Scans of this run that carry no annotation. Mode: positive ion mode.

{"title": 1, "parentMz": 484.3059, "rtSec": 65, "peak_list": [[88.113,750],[263.132,122],[281.049,42],[326.967,52],[372.989,41],[386.972,230],[397.206,85],[402.974,43],[449.361,38],[484.306,999]]}

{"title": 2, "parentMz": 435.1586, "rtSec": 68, "peak_list": [[269.972,48],[312.987,98],[328.987,40],[435.157,999]]}

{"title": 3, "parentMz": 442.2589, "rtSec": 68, "peak_list": [[69.037,31],[83.049,25],[119.088,138],[135.080,34],[207.110,22],[263.127,700],[336.203,23],[397.199,999],[425.302,41],[442.260,406]]}

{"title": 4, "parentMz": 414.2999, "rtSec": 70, "peak_list": [[88.113,34],[107.086,30],[119.085,184],[133.065,82],[135.081,82],[199.111,31],[207.102,78],[263.127,341],[397.200,999],[414.297,60]]}

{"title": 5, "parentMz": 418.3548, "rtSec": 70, "peak_list": [[252.942,311],[252.984,320],[268.980,966],[270.968,220],[327.969,161],[327.978,177],[341.083,646],[400.333,107],[401.229,107],[418.352,999]]}

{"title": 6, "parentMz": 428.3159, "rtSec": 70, "peak_list": [[88.115,296],[100.112,245],[102.127,148],[133.066,742],[165.093,99],[271.151,95],[299.148,83],[411.180,981],[411.213,78],[428.310,999]]}

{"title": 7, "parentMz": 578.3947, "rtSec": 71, "peak_list": [[184.073,328],[502.330,49],[520.341,999],[578.395,126]]}

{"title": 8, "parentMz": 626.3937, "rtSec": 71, "peak_list": [[104.108,21],[184.073,142],[550.330,58],[568.339,999],[626.391,134]]}

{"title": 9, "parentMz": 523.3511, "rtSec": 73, "peak_list": [[104.107,16],[105.110,10],[125.000,21],[184.073,155],[185.077,115],[186.077,85],[187.083,37],[505.323,35],[520.342,20],[523.348,999]]}

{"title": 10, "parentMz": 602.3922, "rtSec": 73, "peak_list": [[104.109,20],[184.072,156],[526.329,54],[544.340,999],[602.392,124]]}

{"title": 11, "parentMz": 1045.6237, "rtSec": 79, "peak_list": [[184.073,30],[502.330,30],[520.341,999],[526.347,29],[544.341,224],[568.339,61],[1045.635,694]]}

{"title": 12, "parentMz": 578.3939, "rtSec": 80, "peak_list": [[104.107,24],[184.073,125],[502.328,72],[520.341,999],[578.392,118]]}

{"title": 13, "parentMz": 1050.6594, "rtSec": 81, "peak_list": [[184.074,12],[502.332,11],[520.342,105],[521.342,36],[534.356,13],[542.319,35],[790.989,11],[1039.673,125],[1040.690,23],[1050.655,999]]}

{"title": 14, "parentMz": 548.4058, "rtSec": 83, "peak_list": [[184.073,160],[185.076,48],[186.078,47],[404.237,33],[405.242,65],[487.217,59],[505.229,146],[531.379,284],[546.632,32],[548.404,999]]}

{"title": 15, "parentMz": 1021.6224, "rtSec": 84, "peak_list": [[184.072,29],[502.331,38],[520.340,999],[544.340,108],[1021.628,620]]}

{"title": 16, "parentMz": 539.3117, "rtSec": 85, "peak_list": [[104.106,87],[319.195,72],[337.265,22],[443.183,27],[455.191,116],[479.163,33],[502.272,30],[502.332,108],[509.782,79],[539.314,999]]}

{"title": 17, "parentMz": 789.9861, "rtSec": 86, "peak_list": [[184.075,96],[459.252,182],[479.199,70],[483.250,415],[518.323,510],[520.334,500],[542.324,999],[543.325,160],[544.320,134],[568.338,80]]}

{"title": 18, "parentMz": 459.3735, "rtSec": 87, "peak_list": [[89.061,31],[121.065,62],[133.086,70],[165.092,68],[166.094,35],[248.210,55],[292.235,92],[315.180,226],[316.185,404],[442.325,999]]}

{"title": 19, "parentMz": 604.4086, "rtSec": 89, "peak_list": [[184.073,131],[528.342,73],[546.356,999],[587.417,56]]}

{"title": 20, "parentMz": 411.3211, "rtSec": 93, "peak_list": [[59.062,297],[217.053,50],[252.990,72],[268.982,56],[293.176,514],[313.990,232],[351.202,64],[351.222,252],[393.158,90],[411.322,999]]}

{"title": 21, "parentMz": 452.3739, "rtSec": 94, "peak_list": [[100.114,415],[239.147,69],[272.990,42],[312.985,507],[326.970,218],[375.082,50],[387.964,63],[399.333,51],[417.342,52],[452.377,999]]}

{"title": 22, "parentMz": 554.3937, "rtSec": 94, "peak_list": [[104.107,29],[184.073,142],[478.332,77],[496.342,999],[554.397,143]]}

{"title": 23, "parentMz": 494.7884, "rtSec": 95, "peak_list": [[183.042,337],[184.070,999],[229.002,903],[375.179,81],[435.152,260],[435.188,607],[436.169,564],[477.212,408],[478.199,363],[478.227,455]]}

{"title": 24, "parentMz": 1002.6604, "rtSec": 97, "peak_list": [[104.107,14],[459.253,28],[478.329,20],[496.337,128],[518.323,84],[910.552,24],[991.670,330],[992.669,38],[992.710,19],[1002.657,999]]}

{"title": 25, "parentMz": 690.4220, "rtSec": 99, "peak_list": [[104.108,149],[184.072,80],[262.081,89],[459.249,161],[518.323,359],[526.306,999],[526.809,266],[534.289,84],[633.185,148],[690.427,943]]}

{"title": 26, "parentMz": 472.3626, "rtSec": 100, "peak_list": [[121.066,51],[133.087,52],[165.092,87],[209.119,49],[261.223,72],[305.251,63],[315.179,520],[352.229,52],[455.340,698],[472.366,999]]}

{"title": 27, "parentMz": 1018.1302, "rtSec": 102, "peak_list": [[184.073,278],[478.332,101],[496.341,933],[497.349,197],[504.342,87],[518.328,83],[522.358,999],[523.357,232],[544.338,84],[1014.405,74]]}

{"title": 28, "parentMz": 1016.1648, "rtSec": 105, "peak_list": [[485.258,59],[496.341,33],[510.366,33],[518.317,63],[520.324,58],[522.355,100],[523.365,41],[544.342,205],[992.697,39],[1016.165,999]]}

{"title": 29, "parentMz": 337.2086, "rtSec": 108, "peak_list": [[156.979,53],[183.000,80],[185.012,107],[239.054,117],[254.180,80],[267.036,110],[279.090,145],[319.196,999],[335.145,103],[337.205,123]]}

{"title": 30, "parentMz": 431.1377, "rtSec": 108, "peak_list": [[268.979,999],[287.002,232],[326.961,62],[371.082,198],[378.908,133],[413.286,617]]}

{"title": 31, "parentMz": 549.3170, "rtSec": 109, "peak_list": [[86.098,92],[104.115,73],[125.001,106],[184.075,999],[185.077,229],[490.230,140],[504.345,91],[505.350,81],[531.369,176],[549.317,650]]}

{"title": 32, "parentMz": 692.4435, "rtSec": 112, "peak_list": [[104.108,140],[184.069,126],[260.166,127],[320.205,164],[412.155,446],[552.323,999],[552.354,154],[552.828,271],[560.312,155],[692.438,957]]}

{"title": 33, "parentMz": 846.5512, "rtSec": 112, "peak_list": [[463.217,108],[485.265,153],[516.363,16],[518.322,35],[544.340,711],[566.320,73],[846.559,999]]}

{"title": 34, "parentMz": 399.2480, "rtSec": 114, "peak_list": [[199.074,147],[252.987,95],[256.965,50],[268.979,189],[299.162,233],[326.967,89],[326.986,35],[336.333,25],[338.969,165],[399.253,999]]}

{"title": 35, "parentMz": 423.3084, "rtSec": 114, "peak_list": [[303.220,348],[304.222,16],[315.986,13],[319.200,22],[321.232,18],[322.186,16],[327.969,11],[363.244,62],[363.273,35],[423.310,999]]}

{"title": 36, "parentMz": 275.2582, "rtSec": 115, "peak_list": [[57.077,122],[98.976,274],[107.073,161],[113.950,850],[154.977,999],[154.993,157],[174.010,403],[215.025,132],[217.097,106],[256.965,461]]}

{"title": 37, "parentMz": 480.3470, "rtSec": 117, "peak_list": [[207.033,452],[223.065,675],[267.001,127],[281.052,999],[297.083,439],[355.072,315],[371.102,372],[445.122,137],[463.132,395],[480.346,272]]}

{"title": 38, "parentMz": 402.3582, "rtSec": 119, "peak_list": [[236.952,101],[252.983,999],[255.000,38],[268.978,71],[283.264,301],[323.064,70],[325.078,348],[367.128,96],[385.139,52],[402.359,368]]}

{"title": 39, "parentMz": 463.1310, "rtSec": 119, "peak_list": [[207.033,418],[223.064,518],[265.020,95],[267.002,120],[281.052,999],[297.081,337],[355.069,245],[371.100,284],[445.121,92],[463.128,155]]}

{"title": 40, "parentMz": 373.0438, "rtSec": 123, "peak_list": [[246.232,630],[263.238,314],[264.241,474],[268.982,528],[312.951,659],[326.966,999],[338.274,459],[338.285,377],[356.289,453],[357.073,536]]}

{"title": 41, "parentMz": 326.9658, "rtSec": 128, "peak_list": [[98.985,70],[174.991,37],[215.032,21],[228.098,9],[250.986,14],[251.001,49],[296.920,131],[326.965,999]]}

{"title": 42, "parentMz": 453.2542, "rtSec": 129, "peak_list": [[313.986,44],[315.985,94],[319.195,999],[328.961,165],[329.966,517],[331.984,68],[393.235,234],[436.089,39],[436.109,48],[453.259,470]]}

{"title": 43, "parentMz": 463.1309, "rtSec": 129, "peak_list": [[207.033,560],[223.065,719],[265.027,154],[269.978,411],[271.978,144],[281.052,999],[297.081,409],[355.071,274],[371.099,269],[445.116,153]]}

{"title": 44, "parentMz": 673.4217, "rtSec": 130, "peak_list": [[143.116,251],[143.153,466],[295.195,172],[343.193,179],[490.362,166],[552.441,222],[553.434,304],[560.070,145],[613.477,151],[673.430,999]]}

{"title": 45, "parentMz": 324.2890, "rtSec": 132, "peak_list": [[181.066,77],[181.098,46],[191.180,229],[223.107,171],[241.133,89],[253.985,412],[279.111,57],[282.179,115],[307.259,200],[324.286,999]]}

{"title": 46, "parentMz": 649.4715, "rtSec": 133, "peak_list": [[319.195,629],[393.232,219],[589.404,26],[649.472,999]]}

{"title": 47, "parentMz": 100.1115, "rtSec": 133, "peak_list": [[55.058,999],[83.088,778],[100.115,926]]}

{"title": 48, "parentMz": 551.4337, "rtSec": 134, "peak_list": [[119.087,56],[135.078,25],[184.073,41],[237.167,39],[238.169,65],[295.194,999],[313.207,41],[327.967,33],[534.289,273],[551.440,646]]}

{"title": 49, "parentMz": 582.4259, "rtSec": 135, "peak_list": [[184.074,337],[326.966,24],[386.969,37],[506.355,44],[524.375,999],[582.424,131]]}

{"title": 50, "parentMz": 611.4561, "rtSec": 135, "peak_list": [[184.074,183],[281.182,84],[295.194,999],[313.204,46],[355.211,28],[506.353,21],[506.379,21],[524.370,699],[551.437,929],[611.458,343]]}

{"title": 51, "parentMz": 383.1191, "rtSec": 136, "peak_list": [[119.087,83],[236.954,58],[252.946,312],[252.984,281],[268.978,999],[270.996,57],[280.948,66],[323.067,74],[341.071,124],[383.120,204]]}

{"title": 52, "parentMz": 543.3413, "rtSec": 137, "peak_list": [[104.110,110],[268.978,148],[387.963,93],[389.974,117],[461.953,81],[463.951,93],[506.276,85],[506.370,106],[513.803,122],[543.345,999]]}

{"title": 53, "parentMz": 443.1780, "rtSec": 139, "peak_list": [[252.946,150],[252.983,264],[268.979,999],[270.996,112],[323.062,59],[323.219,63],[326.966,62],[341.073,155],[383.121,482],[443.184,110]]}

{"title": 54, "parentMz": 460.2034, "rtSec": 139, "peak_list": [[252.947,125],[252.983,322],[268.977,999],[270.995,82],[323.062,143],[341.073,188],[383.120,525],[425.165,43],[443.175,137],[460.207,45]]}

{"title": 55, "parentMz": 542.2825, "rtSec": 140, "peak_list": [[100.113,342],[314.949,256],[328.962,330],[374.992,687],[386.969,537],[388.970,999],[446.985,297],[462.950,425],[483.249,680],[542.274,318]]}

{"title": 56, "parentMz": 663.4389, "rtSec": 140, "peak_list": [[184.073,41],[307.193,33],[321.211,999],[381.233,75],[487.283,113],[546.354,239],[603.467,769],[663.429,646]]}

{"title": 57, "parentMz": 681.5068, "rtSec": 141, "peak_list": [[184.073,163],[326.198,31],[327.225,999],[377.262,133],[524.369,79],[540.324,40],[681.508,269]]}

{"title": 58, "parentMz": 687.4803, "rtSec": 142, "peak_list": [[262.080,100],[490.316,159],[546.353,999],[546.843,140],[546.871,100],[625.447,84],[626.457,92],[627.404,69],[627.458,536],[687.475,244]]}

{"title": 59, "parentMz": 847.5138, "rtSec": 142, "peak_list": [[104.107,56],[487.283,240],[488.271,38],[546.352,999],[547.346,45],[547.368,80],[565.313,102],[625.318,54],[763.455,214],[847.512,286]]}

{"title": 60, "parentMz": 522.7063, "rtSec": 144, "peak_list": [[104.109,108],[125.006,135],[184.074,999],[459.216,249],[459.239,145],[487.385,100],[500.808,169],[501.319,236],[504.342,368]]}

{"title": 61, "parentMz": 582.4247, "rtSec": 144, "peak_list": [[104.108,24],[184.073,115],[506.361,73],[524.372,999],[582.424,115]]}

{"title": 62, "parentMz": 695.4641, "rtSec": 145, "peak_list": [[59.063,91],[104.107,141],[262.084,90],[487.280,78],[554.337,999],[554.841,422],[562.319,81],[580.540,61],[605.194,93],[695.467,265]]}

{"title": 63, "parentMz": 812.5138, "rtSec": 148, "peak_list": [[104.108,43],[184.075,51],[471.301,20],[482.325,19],[506.358,68],[524.373,197],[525.372,19],[530.379,450],[546.353,22],[812.516,999]]}

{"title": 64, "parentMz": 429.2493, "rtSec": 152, "peak_list": [[268.986,21],[295.196,999],[309.214,95],[312.986,28],[314.992,29],[326.969,60],[369.234,156],[429.255,754]]}

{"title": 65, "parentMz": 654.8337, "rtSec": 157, "peak_list": [[337.025,45],[393.087,43],[469.120,24],[525.181,138],[526.185,68],[581.244,464],[582.248,320],[637.306,880],[638.310,999]]}

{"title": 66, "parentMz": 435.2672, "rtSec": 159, "peak_list": [[104.994,96],[301.209,71],[328.973,70],[353.266,999],[374.944,71],[375.003,44],[375.249,263],[388.961,135],[399.334,36],[435.271,405]]}

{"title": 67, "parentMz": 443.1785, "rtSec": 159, "peak_list": [[111.118,103],[236.951,58],[252.947,105],[252.983,413],[268.979,999],[270.994,301],[273.009,186],[315.058,360],[326.967,78],[443.182,220]]}

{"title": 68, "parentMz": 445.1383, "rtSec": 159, "peak_list": [[254.983,342],[270.978,614],[275.007,164],[310.983,138],[312.987,999],[383.065,218],[385.085,252],[427.133,138],[427.228,92],[445.141,118]]}

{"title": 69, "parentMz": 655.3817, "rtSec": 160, "peak_list": [[337.024,28],[393.087,26],[394.091,22],[525.181,44],[526.185,111],[581.243,98],[582.247,375],[637.306,39],[638.309,999]]}

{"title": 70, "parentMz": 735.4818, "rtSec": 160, "peak_list": [[295.195,192],[369.233,92],[379.283,64],[387.244,105],[405.212,85],[607.463,127],[625.474,216],[662.424,67],[699.508,289],[735.483,999]]}

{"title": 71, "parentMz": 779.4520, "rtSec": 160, "peak_list": [[143.087,30],[143.119,142],[143.155,999],[449.352,26],[600.824,23],[659.291,48],[659.322,32],[719.485,83],[779.456,539]]}

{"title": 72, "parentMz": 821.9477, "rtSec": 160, "peak_list": [[525.180,40],[581.242,131],[637.308,799],[638.308,65],[654.329,180],[656.808,142],[657.316,38],[659.290,999],[660.294,86],[821.956,64]]}

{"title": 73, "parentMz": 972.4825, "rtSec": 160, "peak_list": [[581.243,168],[637.307,999],[638.310,154],[654.333,285],[655.335,40],[972.483,140]]}

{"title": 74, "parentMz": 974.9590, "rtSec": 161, "peak_list": [[581.243,171],[637.306,999],[638.310,150],[639.317,34],[643.320,50],[644.319,77],[654.334,164],[659.290,728],[660.291,88],[974.964,419]]}

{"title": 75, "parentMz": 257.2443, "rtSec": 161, "peak_list": [[57.071,324],[86.059,160],[89.035,199],[98.975,242],[131.083,132],[173.129,999],[197.090,134],[238.954,237],[240.152,515],[254.982,122]]}

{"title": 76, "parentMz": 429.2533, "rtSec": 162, "peak_list": [[295.195,999],[312.989,47],[314.983,28],[326.968,59],[369.233,102],[429.254,911]]}

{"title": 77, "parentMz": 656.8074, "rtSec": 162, "peak_list": [[527.189,65],[581.243,70],[582.246,140],[583.250,334],[584.247,79],[637.307,238],[639.314,999],[640.318,342],[654.344,44],[656.815,68]]}

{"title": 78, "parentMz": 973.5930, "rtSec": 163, "peak_list": [[337.292,117],[581.233,10],[637.311,44],[638.308,55],[639.289,9],[642.306,11],[643.314,390],[654.339,23],[661.320,20],[973.589,999]]}

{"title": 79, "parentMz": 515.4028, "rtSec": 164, "peak_list": [[252.981,58],[295.197,123],[321.209,999],[350.259,311],[354.271,55],[391.962,136],[395.244,419],[455.231,147],[455.271,971],[515.405,195]]}

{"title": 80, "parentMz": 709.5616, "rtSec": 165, "peak_list": [[353.267,880],[379.282,999],[653.329,46],[709.557,201]]}

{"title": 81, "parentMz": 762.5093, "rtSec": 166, "peak_list": [[295.196,112],[369.232,25],[430.257,18],[431.259,22],[432.228,380],[607.460,19],[689.454,31],[699.506,22],[726.523,29],[762.503,999]]}

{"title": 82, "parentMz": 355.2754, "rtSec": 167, "peak_list": [[73.055,20],[83.088,13],[199.078,20],[250.967,67],[252.948,45],[266.984,15],[266.997,98],[268.973,8],[295.188,77],[355.273,999]]}

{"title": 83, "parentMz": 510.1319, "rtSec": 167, "peak_list": [[312.950,48],[326.969,50],[370.941,71],[372.990,229],[386.969,999],[388.979,24],[391.005,24],[433.047,70],[493.105,39],[510.131,65]]}

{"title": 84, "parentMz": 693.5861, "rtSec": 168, "peak_list": [[337.294,302],[363.309,999],[637.361,26],[693.585,249]]}

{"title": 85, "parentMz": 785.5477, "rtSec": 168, "peak_list": [[295.190,60],[321.208,182],[395.247,164],[429.251,328],[429.301,55],[455.269,447],[633.480,167],[651.481,41],[725.525,263],[785.547,999]]}

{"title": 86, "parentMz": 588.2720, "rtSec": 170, "peak_list": [[88.114,714],[386.973,228],[432.920,664],[446.940,999],[448.964,275],[460.938,264],[460.953,432],[493.004,273],[506.981,691],[588.271,207]]}

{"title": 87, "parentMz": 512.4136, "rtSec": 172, "peak_list": [[314.950,73],[327.204,127],[372.938,66],[374.987,161],[387.971,112],[388.969,999],[390.978,49],[435.044,85],[495.117,50],[512.413,379]]}

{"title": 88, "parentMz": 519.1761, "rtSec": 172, "peak_list": [[268.979,387],[269.980,688],[270.993,216],[281.052,379],[287.991,227],[312.988,167],[326.966,999],[374.105,335],[502.213,294],[503.114,183]]}

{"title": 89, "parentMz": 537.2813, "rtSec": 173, "peak_list": [[223.062,147],[267.000,248],[281.046,291],[326.968,237],[327.968,544],[355.072,748],[371.105,700],[387.978,185],[403.207,317],[477.249,999]]}

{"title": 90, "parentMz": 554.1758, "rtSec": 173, "peak_list": [[207.032,166],[223.064,314],[267.000,266],[281.052,293],[297.083,66],[355.071,902],[371.102,999],[519.138,57],[537.148,107],[554.175,260]]}

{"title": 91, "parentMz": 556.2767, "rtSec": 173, "peak_list": [[223.064,228],[267.000,158],[268.997,167],[283.050,176],[355.070,288],[356.072,171],[357.070,764],[371.102,352],[372.101,266],[373.102,999]]}

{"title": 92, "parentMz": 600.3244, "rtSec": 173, "peak_list": [[100.114,201],[268.980,214],[386.969,604],[388.970,244],[400.979,198],[433.003,261],[446.970,413],[461.029,202],[520.953,195],[600.319,999]]}

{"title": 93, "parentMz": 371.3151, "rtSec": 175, "peak_list": [[59.064,44],[73.048,157],[248.991,53],[250.966,166],[265.021,59],[266.999,755],[268.974,77],[281.052,116],[326.969,45],[355.071,999]]}

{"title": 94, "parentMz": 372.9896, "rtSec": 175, "peak_list": [[252.945,233],[252.982,314],[268.978,999],[268.999,258],[270.990,267],[298.933,278],[312.951,370],[326.969,399],[357.069,437],[372.986,595]]}

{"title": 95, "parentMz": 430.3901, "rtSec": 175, "peak_list": [[88.114,37],[252.983,130],[254.976,28],[296.199,38],[311.294,999],[325.083,35],[326.964,32],[327.969,49],[342.016,35],[430.391,966]]}

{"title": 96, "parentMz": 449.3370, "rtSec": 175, "peak_list": [[59.063,594],[326.950,313],[326.973,999],[327.968,231],[328.983,324],[366.197,195],[386.965,477],[388.961,403],[389.012,201],[402.980,256]]}

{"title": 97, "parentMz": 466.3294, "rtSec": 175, "peak_list": [[272.968,167],[294.320,191],[312.329,215],[312.946,463],[326.963,303],[370.934,312],[372.998,274],[386.968,999],[389.111,160],[393.043,161]]}

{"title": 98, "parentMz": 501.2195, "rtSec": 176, "peak_list": [[252.948,114],[254.960,85],[268.979,999],[270.994,424],[286.991,101],[289.005,125],[313.041,207],[331.057,83],[373.097,241],[501.223,226]]}

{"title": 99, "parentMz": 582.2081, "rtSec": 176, "peak_list": [[223.060,27],[355.071,32],[371.099,140],[386.973,61],[402.968,119],[460.954,35],[505.075,22],[524.382,35],[537.163,26],[582.207,999]]}

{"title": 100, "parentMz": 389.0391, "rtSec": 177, "peak_list": [[59.058,24],[129.063,35],[132.096,88],[268.974,227],[325.943,28],[326.969,999],[328.973,328],[346.982,57],[372.325,89],[372.941,404]]}

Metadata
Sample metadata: run type: pooled QC
Title: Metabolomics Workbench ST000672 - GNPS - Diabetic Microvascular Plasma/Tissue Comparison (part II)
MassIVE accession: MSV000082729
